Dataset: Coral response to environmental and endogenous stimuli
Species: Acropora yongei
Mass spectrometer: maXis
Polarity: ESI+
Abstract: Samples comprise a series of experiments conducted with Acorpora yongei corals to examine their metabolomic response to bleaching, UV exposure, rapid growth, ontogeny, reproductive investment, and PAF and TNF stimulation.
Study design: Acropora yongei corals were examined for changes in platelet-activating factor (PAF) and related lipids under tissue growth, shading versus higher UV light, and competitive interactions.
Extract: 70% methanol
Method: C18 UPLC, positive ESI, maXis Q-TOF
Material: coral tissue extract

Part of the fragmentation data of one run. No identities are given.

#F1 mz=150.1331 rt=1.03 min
90.974	6
93.053	7
95.066	8
116.932	7
117.056	7
118.066	6
119.071	7
120.080	13
121.083	6
122.915	7
134.096	41
134.940	12
135.104	100
136.106	21

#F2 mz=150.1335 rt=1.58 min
48.078	14
94.069	12
106.061	11
107.075	12
108.084	15
115.967	14
116.929	20
119.072	10
120.103	14
122.091	12
134.095	77
134.941	14
135.104	100
136.106	29

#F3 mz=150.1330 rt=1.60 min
106.063	10
108.985	8
116.934	12
118.070	10
120.079	24
121.087	9
122.091	11
134.096	57
134.917	4
134.943	9
135.103	100
136.108	7
136.976	7

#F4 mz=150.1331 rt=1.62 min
93.069	11
99.928	7
103.053	7
106.065	12
108.073	8
116.936	8
119.073	7
120.079	8
122.019	5
122.091	6
123.098	5
134.095	68
135.103	100
136.106	16

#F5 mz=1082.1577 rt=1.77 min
115.049	12
118.104	4
144.081	100
145.086	30
161.107	69
162.106	51
351.105	8
366.103	14
770.537	15
921.989	7
925.586	9

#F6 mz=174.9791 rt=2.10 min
89.948	22
116.931	26
120.942	15
133.983	22
134.943	17
138.950	100
139.950	22
140.960	33
152.953	17
156.962	55
157.033	15
157.966	20
158.974	17
166.969	16

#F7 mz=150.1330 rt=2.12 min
91.052	16
91.065	8
93.059	7
94.070	6
107.070	6
108.079	8
116.929	7
119.071	8
120.081	16
124.972	9
134.095	88
134.950	8
135.104	100
136.107	29

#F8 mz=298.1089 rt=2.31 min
109.045	17
119.032	18
126.955	20
134.938	16
136.061	100
152.055	14
156.945	13
158.931	17
166.935	18
182.916	9
210.880	9
221.934	18
222.925	17
250.161	18

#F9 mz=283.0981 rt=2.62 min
97.990	10
99.984	9
136.063	100
137.066	28
138.054	9
152.950	8
157.892	11
159.002	8
163.928	10
189.053	9
193.014	9
209.075	9
221.928	11
247.240	9

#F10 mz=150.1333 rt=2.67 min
84.959	9
103.053	6
106.063	17
108.073	8
116.933	8
119.073	5
120.080	16
122.096	9
132.080	7
134.095	33
134.850	3
135.103	100
135.850	4
136.106	16

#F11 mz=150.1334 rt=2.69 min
93.071	6
97.992	7
103.054	7
106.065	6
107.073	11
108.902	7
108.921	5
119.072	6
120.082	25
134.096	49
134.855	6
135.028	7
135.104	100
136.107	15

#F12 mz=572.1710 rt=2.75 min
107.966	21
127.049	17
129.100	17
135.031	18
136.064	20
146.126	17
152.055	100
178.048	18
255.112	18
280.027	20
297.136	19
324.077	18
478.713	18
527.996	17

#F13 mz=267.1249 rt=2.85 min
117.070	18
118.067	32
119.071	21
123.981	15
130.065	18
141.965	15
144.079	26
146.059	100
160.080	18
170.060	22
176.067	15
209.086	14
212.919	15
255.125	15

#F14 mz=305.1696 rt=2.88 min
91.054	99
120.044	86
126.111	87
132.101	78
193.091	80
225.174	92
227.884	71
239.112	80
243.990	75
263.909	75
265.087	68
265.891	75
280.071	79
298.180	100

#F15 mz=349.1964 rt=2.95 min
124.085	74
125.076	74
127.031	73
129.107	78
134.105	73
155.113	77
197.127	76
197.164	80
230.090	83
232.979	83
252.123	96
259.184	77
269.097	100
310.091	100

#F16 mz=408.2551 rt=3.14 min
116.069	67
120.076	100
129.101	72
139.068	60
201.122	58
227.108	59
245.054	58
278.140	59
288.186	58
311.224	61
316.173	59
331.138	65
342.695	69
391.896	65

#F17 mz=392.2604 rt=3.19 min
112.087	57
144.107	45
157.106	67
185.123	45
202.066	57
243.163	57
251.123	53
272.173	100
283.108	43
305.704	42
307.162	47
335.719	73
343.723	49
369.222	65

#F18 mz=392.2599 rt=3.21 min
110.073	45
172.098	44
245.098	40
272.172	73
287.980	42
290.712	42
298.190	43
305.695	42
327.197	46
335.211	70
343.716	100
344.716	48
361.174	46
369.239	57

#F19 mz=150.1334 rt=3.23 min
91.053	3
92.050	3
108.081	4
115.049	4
116.929	4
119.069	3
120.080	22
121.082	4
122.101	4
134.096	35
135.104	100
136.109	13
148.118	5
150.130	14

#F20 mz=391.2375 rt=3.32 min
120.081	100
121.085	19
129.102	48
152.950	38
165.101	20
177.105	24
186.128	22
216.024	20
217.102	22
267.171	19
308.069	19
339.039	20
345.163	24
362.180	25

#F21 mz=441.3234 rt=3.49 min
97.942	4
116.070	42
117.074	6
129.108	4
132.085	5
157.173	4
185.164	100
186.168	17
213.160	43
214.160	11
229.155	28
230.159	5
244.173	4
255.110	4

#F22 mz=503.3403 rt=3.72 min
116.069	43
117.075	12
196.131	24
225.161	10
229.152	13
247.181	100
248.183	31
253.154	13
275.173	34
360.260	13
406.269	12
409.917	11
428.723	11
439.203	11

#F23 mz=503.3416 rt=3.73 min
116.073	28
165.094	21
175.120	28
186.139	22
196.126	22
197.166	21
203.933	22
247.181	100
248.180	40
249.115	28
270.189	23
271.096	24
323.083	22
458.233	21

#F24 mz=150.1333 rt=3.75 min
93.055	3
104.046	3
105.068	4
106.066	7
107.073	6
115.053	3
116.942	3
118.064	3
120.079	15
121.084	7
122.094	7
134.096	36
135.103	100
136.107	18

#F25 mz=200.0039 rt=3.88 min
106.988	21
120.951	20
121.038	26
122.948	48
135.082	18
139.957	21
140.957	67
152.947	17
156.966	50
160.000	18
175.972	17
176.980	100
177.008	19
177.977	21

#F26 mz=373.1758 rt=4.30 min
115.079	18
125.059	48
129.054	18
163.111	100
166.959	19
167.175	18
181.123	75
192.036	15
193.049	18
194.108	16
245.089	16
297.206	22
297.913	16
352.872	16

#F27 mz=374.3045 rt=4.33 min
111.078	23
111.112	22
121.099	67
125.059	44
135.116	27
144.100	100
156.037	26
163.111	67
164.118	24
171.067	43
177.163	79
181.122	65
195.175	25
297.204	43

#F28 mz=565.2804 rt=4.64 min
107.082	28
137.057	49
241.160	28
249.179	49
255.182	27
277.182	100
283.104	28
291.096	28
297.120	27
351.217	37
364.213	33
379.185	34
383.240	55
444.790	30

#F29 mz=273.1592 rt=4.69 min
109.101	28
113.986	31
154.057	21
181.086	27
190.080	24
211.112	20
213.136	23
221.108	25
222.141	32
231.142	29
235.133	28
244.133	100
253.140	30
255.135	27

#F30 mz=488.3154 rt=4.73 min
125.034	54
157.100	54
165.092	53
221.122	53
255.083	53
294.942	56
297.119	56
310.908	55
348.935	65
359.795	54
373.171	53
388.899	55
413.271	76
470.281	100

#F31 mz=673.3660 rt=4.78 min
97.026	34
133.098	45
159.114	43
211.151	31
227.181	25
237.164	49
239.179	31
255.171	73
257.190	99
258.193	68
331.229	33
347.224	69
349.237	100
350.241	27

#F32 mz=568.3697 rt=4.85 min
104.107	44
132.105	46
137.058	45
171.114	42
195.105	48
216.074	51
249.129	45
340.114	40
353.175	45
364.218	41
442.167	57
459.478	42
509.810	43
566.330	100

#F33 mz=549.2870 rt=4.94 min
104.115	47
119.015	52
123.081	45
184.076	56
186.036	48
259.069	45
267.129	44
291.194	44
358.121	100
375.185	44
387.224	68
391.853	53
427.242	44
547.306	44

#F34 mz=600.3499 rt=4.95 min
184.074	100
185.076	13
223.149	27
237.138	15
247.121	15
255.115	13
345.198	15
347.146	16
379.135	13
394.809	14
397.348	13
429.120	14
430.655	16
494.850	13

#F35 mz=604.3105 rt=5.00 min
131.087	21
141.078	21
144.091	21
155.105	48
173.025	22
184.072	100
206.113	21
216.138	23
265.172	22
279.197	38
356.177	22
391.132	22
401.273	46
419.276	29

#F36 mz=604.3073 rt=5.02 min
102.054	14
119.084	21
137.095	13
155.108	17
168.113	12
184.074	100
215.101	12
219.027	12
345.244	19
347.255	22
401.278	14
419.279	19
513.795	13
558.347	16

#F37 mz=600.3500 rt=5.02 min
104.106	11
109.104	10
121.071	8
123.081	10
183.174	18
184.073	100
251.090	9
257.212	22
275.216	13
324.061	9
335.922	8
393.814	9
401.265	9
463.275	8

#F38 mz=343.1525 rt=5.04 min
147.028	19
156.035	34
157.103	16
170.998	17
193.125	18
201.117	18
228.057	33
229.059	16
240.233	100
241.231	30
265.139	17
282.138	17
293.059	20
324.143	17

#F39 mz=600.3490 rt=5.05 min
99.080	8
104.104	15
109.065	8
125.004	9
184.073	100
185.072	8
199.122	8
237.162	9
284.063	9
292.194	9
306.137	8
422.196	9
478.819	9
582.325	10

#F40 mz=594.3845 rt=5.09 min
104.107	80
107.968	45
132.104	86
161.114	46
283.111	46
305.204	100
350.285	49
365.165	44
417.248	43
488.416	52
497.856	45
504.271	54
576.354	59
592.349	90

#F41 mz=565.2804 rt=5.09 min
141.056	9
156.049	10
184.110	10
191.108	9
240.107	8
259.077	12
380.826	8
400.480	8
439.158	100
440.160	39
441.166	19
479.196	12
482.221	8
547.255	13

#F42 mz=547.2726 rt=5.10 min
155.079	22
202.099	24
204.090	23
223.006	27
259.072	32
286.129	26
302.028	23
306.078	26
328.109	24
359.128	100
379.856	28
383.055	24
385.193	37
387.222	33

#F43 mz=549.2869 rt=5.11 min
104.103	19
165.095	19
184.073	16
257.212	19
262.038	15
289.117	18
335.083	16
335.142	16
349.202	18
358.128	21
359.134	35
370.880	15
387.219	21
547.249	100

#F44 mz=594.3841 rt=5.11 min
104.110	100
132.102	61
137.020	44
140.141	44
145.044	44
253.149	42
255.122	42
305.209	52
315.194	43
347.202	44
395.217	45
417.712	50
425.102	45
465.247	56

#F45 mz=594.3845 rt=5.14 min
104.105	100
109.061	21
132.099	21
135.121	21
139.034	29
234.138	23
271.067	29
288.221	22
322.157	24
335.190	24
406.313	24
529.297	24
548.362	21
592.268	22

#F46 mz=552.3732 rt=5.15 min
104.106	45
132.103	22
178.101	13
179.107	18
184.072	16
223.137	13
234.135	12
329.141	13
333.173	14
348.118	14
534.343	100
535.356	33
549.260	43
550.270	23

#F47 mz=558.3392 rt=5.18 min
104.105	18
107.976	6
137.060	6
184.074	100
185.073	11
219.095	6
260.173	6
285.097	6
371.183	7
389.219	6
394.482	7
407.931	6
499.226	6
540.309	10

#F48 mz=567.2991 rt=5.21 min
156.045	23
157.044	21
195.068	16
201.038	51
258.068	20
259.082	29
331.097	92
358.113	34
389.142	16
401.138	28
441.172	100
522.308	23
523.302	20
549.263	50

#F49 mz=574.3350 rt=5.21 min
135.082	18
184.072	100
185.078	17
186.075	17
199.091	16
224.104	22
237.111	16
276.116	16
329.168	18
367.149	17
379.426	17
401.194	16
448.206	17
540.320	17

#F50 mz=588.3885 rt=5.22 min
169.015	10
184.074	100
185.076	14
203.019	10
223.133	10
253.735	10
277.182	9
289.213	12
292.119	10
335.163	10
377.127	12
405.305	22
503.275	18
571.221	10

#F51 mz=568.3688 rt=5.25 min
104.106	24
132.102	11
178.109	4
201.037	3
331.095	4
331.100	3
358.124	4
360.196	3
389.146	3
441.172	4
442.244	100
443.247	23
444.250	7
550.339	3

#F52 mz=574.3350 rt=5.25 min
184.074	100
185.078	23
224.030	9
239.094	14
253.111	8
312.122	10
314.125	9
351.177	11
367.179	16
423.663	9
445.256	12
448.204	10
449.216	12
560.362	9

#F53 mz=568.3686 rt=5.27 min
104.105	14
109.063	8
132.100	19
227.100	8
259.083	9
263.066	7
306.157	13
331.100	14
332.102	9
361.206	8
389.137	7
442.243	100
443.247	20
482.267	11

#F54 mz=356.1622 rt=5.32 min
147.032	60
156.036	43
158.995	22
191.042	30
194.095	25
201.008	24
228.058	33
237.064	25
261.028	24
275.121	100
293.053	54
311.065	27
313.153	25
347.143	25

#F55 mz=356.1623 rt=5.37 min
105.070	25
131.001	48
147.027	33
156.038	64
158.996	30
177.007	24
191.039	42
194.096	48
203.021	25
219.054	26
228.057	42
237.064	26
275.122	100
293.054	43

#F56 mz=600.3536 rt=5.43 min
123.041	15
132.105	16
184.074	100
224.101	16
275.120	17
289.106	16
356.149	20
357.151	16
397.658	18
474.097	21
474.234	19
539.248	18
541.276	76
543.307	15

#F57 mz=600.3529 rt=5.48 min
104.107	13
184.073	100
185.074	8
203.115	7
210.086	6
240.092	7
252.161	7
352.158	8
376.901	6
405.289	6
431.133	6
474.228	19
475.229	6
566.313	7

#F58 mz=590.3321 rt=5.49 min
105.109	5
173.022	7
175.150	5
184.074	100
185.074	9
260.061	7
289.217	8
331.265	28
349.276	6
405.301	68
406.303	17
407.306	7
418.293	6
468.260	11

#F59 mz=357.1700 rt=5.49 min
111.010	22
156.038	100
161.029	25
173.012	29
187.023	23
192.083	24
217.038	22
219.065	32
228.057	55
275.115	38
276.131	63
303.147	33
311.070	37
313.138	25

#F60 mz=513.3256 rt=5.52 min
107.086	12
121.101	18
131.083	13
133.099	25
135.114	17
143.091	14
147.117	17
157.095	14
161.135	32
173.132	17
175.148	24
184.072	100
241.194	54
259.207	41

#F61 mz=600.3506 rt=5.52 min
104.107	16
125.000	8
184.073	100
185.072	6
222.087	7
256.092	8
299.106	8
312.121	9
352.156	6
391.247	7
393.189	7
485.716	6
566.314	8
582.400	5

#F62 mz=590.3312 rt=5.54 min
132.097	28
173.022	34
184.074	31
260.052	21
331.266	70
332.267	23
387.286	43
405.298	100
418.298	31
468.261	38
485.266	46
486.269	21
503.278	87
504.276	34

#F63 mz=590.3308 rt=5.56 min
104.107	28
173.018	31
184.073	100
185.074	27
313.251	23
331.261	35
387.290	88
388.286	25
405.300	67
406.303	31
468.259	19
485.275	28
503.274	49
588.363	22

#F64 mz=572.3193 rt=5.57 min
131.084	25
141.069	19
145.102	20
161.134	20
171.116	24
173.017	29
187.145	20
201.164	30
203.181	22
227.177	20
275.041	19
327.135	22
387.289	100
388.292	32

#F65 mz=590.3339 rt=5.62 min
173.022	28
175.147	20
184.073	59
189.129	19
201.160	19
215.181	27
295.239	27
313.256	27
314.258	26
331.259	22
387.287	100
388.294	51
403.286	29
405.301	28

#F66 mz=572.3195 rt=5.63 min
105.070	15
107.085	12
119.086	16
129.053	22
129.069	19
131.085	18
161.132	12
173.018	11
173.132	13
285.256	18
295.241	20
313.252	14
387.290	100
388.291	21

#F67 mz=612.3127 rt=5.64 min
120.964	36
141.059	24
207.092	24
207.998	100
279.117	22
377.223	22
387.291	28
409.279	43
425.271	30
489.237	24
507.251	55
526.193	22
551.267	24
594.272	77

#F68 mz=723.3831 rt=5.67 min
247.040	22
286.230	20
308.164	21
359.656	20
388.253	19
389.241	22
395.224	21
437.192	100
438.108	21
438.194	42
462.533	21
539.279	30
609.257	22
618.017	22

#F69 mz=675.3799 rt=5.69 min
147.119	50
163.064	42
177.125	43
199.147	28
217.190	28
243.212	53
261.221	100
286.163	30
331.156	28
331.232	27
335.254	29
497.306	49
534.275	45
673.356	32

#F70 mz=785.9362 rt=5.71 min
181.158	13
239.134	15
409.186	12
413.185	14
417.199	12
457.263	15
528.830	15
530.264	100
530.766	76
531.265	35
531.763	15
532.769	21
533.267	11
741.300	11

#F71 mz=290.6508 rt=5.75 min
112.989	25
125.001	19
133.098	25
158.040	24
162.947	17
181.025	46
184.073	100
191.105	15
192.953	17
240.099	53
241.106	26
251.096	17
252.094	20
255.004	24

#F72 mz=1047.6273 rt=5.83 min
184.076	7
379.239	9
384.200	8
388.157	8
498.766	10
513.280	8
533.272	20
534.266	11
534.324	7
535.286	100
536.293	47
537.293	12
558.356	9
835.182	7

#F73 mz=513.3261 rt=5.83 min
104.106	85
132.100	53
133.101	67
145.098	52
161.130	85
175.151	63
178.108	78
197.136	40
199.154	43
241.196	76
259.205	75
277.219	68
351.252	39
511.284	100

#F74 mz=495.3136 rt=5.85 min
104.107	26
105.070	13
119.084	13
157.098	14
161.134	9
169.100	9
175.112	9
175.154	10
184.074	100
185.073	18
203.138	10
260.200	9
309.132	10
316.088	9

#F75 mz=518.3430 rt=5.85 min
91.054	16
104.106	30
124.998	26
156.037	26
163.144	16
184.074	100
185.075	25
228.979	15
264.130	15
311.252	21
348.207	21
373.159	15
423.064	17
457.234	42

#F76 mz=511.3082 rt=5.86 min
104.106	100
105.069	49
121.103	51
132.100	57
133.098	52
147.116	82
149.131	52
163.149	50
175.112	51
175.145	47
187.150	53
199.143	65
241.195	65
259.205	62

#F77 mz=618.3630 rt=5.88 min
112.990	13
175.148	21
184.070	19
275.171	14
317.243	13
359.181	13
359.292	40
360.299	13
383.299	13
415.324	13
433.329	100
434.333	31
535.285	38
536.286	32

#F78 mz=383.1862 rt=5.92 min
131.002	12
147.030	17
156.036	59
175.096	15
195.028	12
221.119	18
228.056	48
237.063	32
293.054	22
302.146	100
303.148	16
311.064	21
367.195	16
368.198	14

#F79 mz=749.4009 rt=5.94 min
179.108	100
184.070	86
185.128	70
261.155	73
346.182	93
372.210	92
387.219	76
389.217	83
501.214	73
507.776	94
658.226	82
690.263	92
709.342	77
747.384	72

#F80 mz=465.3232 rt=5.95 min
95.084	18
111.116	16
123.045	16
123.117	20
137.132	19
177.016	13
185.139	12
211.205	65
212.202	14
220.990	16
229.220	24
285.242	100
286.247	15
378.360	13

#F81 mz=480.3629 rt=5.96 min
104.106	100
105.108	8
109.101	14
125.000	17
129.062	8
155.012	9
173.027	8
184.073	45
242.190	9
293.055	9
309.238	16
310.244	15
418.260	8
430.820	9

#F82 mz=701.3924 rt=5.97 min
118.971	71
158.959	71
178.093	63
197.122	72
240.190	81
307.074	68
337.191	70
360.185	70
388.225	87
455.226	68
507.341	91
623.367	70
669.337	100
678.916	73

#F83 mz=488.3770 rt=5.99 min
103.987	11
104.105	100
107.084	12
113.062	11
119.047	11
132.101	78
194.968	13
234.080	11
235.119	12
247.124	12
259.066	14
301.983	15
303.101	11
375.204	12

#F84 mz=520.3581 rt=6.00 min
123.039	11
132.007	11
184.072	100
197.088	13
207.111	13
221.120	14
291.123	11
299.154	13
303.150	11
335.104	12
359.267	12
397.058	11
409.805	13
457.339	11

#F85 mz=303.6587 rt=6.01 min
93.067	18
112.991	24
124.999	70
136.932	31
158.040	23
170.043	18
180.953	31
184.072	100
192.955	22
201.132	17
210.971	31
227.066	39
228.975	21
240.100	74

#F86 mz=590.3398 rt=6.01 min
119.085	9
146.981	100
173.025	9
260.053	8
331.266	17
349.276	18
385.273	40
386.278	18
405.299	75
406.306	24
407.253	33
408.260	13
531.248	70
532.248	34

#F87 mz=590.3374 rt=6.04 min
146.980	48
147.119	18
179.142	14
184.074	100
204.158	12
331.261	20
349.269	13
387.291	13
405.300	53
406.305	17
407.250	17
503.268	15
531.247	49
532.256	14

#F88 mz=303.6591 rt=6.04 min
104.111	47
105.068	53
109.106	78
112.992	100
119.085	64
121.098	63
155.101	46
159.070	54
193.196	45
211.203	79
212.238	66
213.170	62
216.071	52
225.083	50

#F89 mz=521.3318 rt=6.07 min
91.052	22
104.108	26
121.110	15
157.100	24
159.128	16
175.149	26
184.072	100
185.079	22
187.148	17
197.130	20
203.158	16
243.213	21
304.155	22
449.275	17

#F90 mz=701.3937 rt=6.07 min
104.101	30
181.120	27
200.145	25
289.153	24
289.260	25
325.215	25
349.196	37
353.152	27
357.131	34
359.178	100
365.176	34
459.192	24
483.060	25
641.344	24

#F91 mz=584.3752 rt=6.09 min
104.106	29
171.031	19
204.095	16
237.178	19
265.149	17
277.146	28
313.155	16
387.300	18
429.095	18
481.254	24
525.282	100
526.284	49
528.304	18
562.365	32
